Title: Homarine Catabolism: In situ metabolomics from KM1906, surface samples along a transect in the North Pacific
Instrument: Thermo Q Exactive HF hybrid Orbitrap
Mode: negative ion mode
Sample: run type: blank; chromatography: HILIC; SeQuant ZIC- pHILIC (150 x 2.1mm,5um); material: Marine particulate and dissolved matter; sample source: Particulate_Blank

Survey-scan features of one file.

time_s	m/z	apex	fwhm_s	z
1290	188.057	7.8e4	29	-
1290	212.131	7.7e4	5	-
1290	151.050	7.0e4	21	-
1290	108.039	6.8e4	18	-
1290	158.046	6.5e4	7	-
1290	179.057	6.3e4	10	-
1290	199.062	6.0e4	11	-
1290	165.077	6.0e4	16	-
1290	200.057	5.7e4	9	-
1291	90.009	2.1e5	7	-
1291	146.035	1.3e5	8	-
1291	178.061	7.1e4	14	-
1291	172.051	5.6e4	8	-
1291	159.030	4.9e4	5	-
1292	212.018	8.4e4	6	-
1292	142.962	6.3e4	13	-
1292	206.163	5.8e4	7	-
1292	159.011	5.4e4	13	-
1292	93.000	3.7e4	7	-
1292	134.071	9.0e4	15	-
1292	272.925	7.8e4	43	-
1292	63.961	4.9e4	20	-
1294	61.027	6.8e4	53	-
1294	283.630	5.4e4	6	-
1295	107.037	5.5e4	8	-
1296	133.059	6.5e4	13	-
1297	61.001	1.7e5	11	-
1298	156.000	1.6e5	17	-
1298	227.007	9.9e4	54	-
1298	87.019	6.0e4	6	-
1298	180.958	4.8e4	12	-
1299	264.943	4.9e4	6	-
1301	135.035	5.0e4	31	-
1302	161.082	9.3e4	28	-
1302	151.062	6.4e4	8	-
1302	211.062	6.4e4	5	-
1302	108.039	7.5e4	10	-
1302	162.078	6.0e4	9	-
1302	174.067	5.5e4	5	-
1302	172.072	4.6e4	9	-
1303	98.035	8.7e4	9	-
1303	179.057	7.4e4	6	-
1303	142.962	6.6e4	15	-
1303	164.082	5.4e4	14	-
1303	146.024	5.0e4	22	-
1303	200.057	4.5e4	10	-
1304	184.062	9.4e4	26	-
1304	135.030	7.5e4	23	-
1304	193.073	6.9e4	31	-
1304	205.073	6.8e4	12	-
1304	71.013	4.7e4	21	-
1305	212.133	8.4e4	10	-
1305	203.936	7.2e4	7	-
1305	191.093	4.8e4	9	-
1306	201.078	1.3e5	31	-
1306	108.056	8.2e4	33	-
1306	115.029	7.1e4	6	-
1306	165.019	6.8e4	19	-
1306	110.024	6.4e4	24	-
1307	185.010	4.9e4	5	-
1307	196.448	4.1e4	8	-
1308	193.973	7.4e4	51	-
1308	116.949	6.9e4	13	-
1311	155.946	3.8e4	8	-
1312	117.928	4.3e4	4	-
1315	185.083	8.3e4	7	-
1316	194.970	4.3e4	5	-
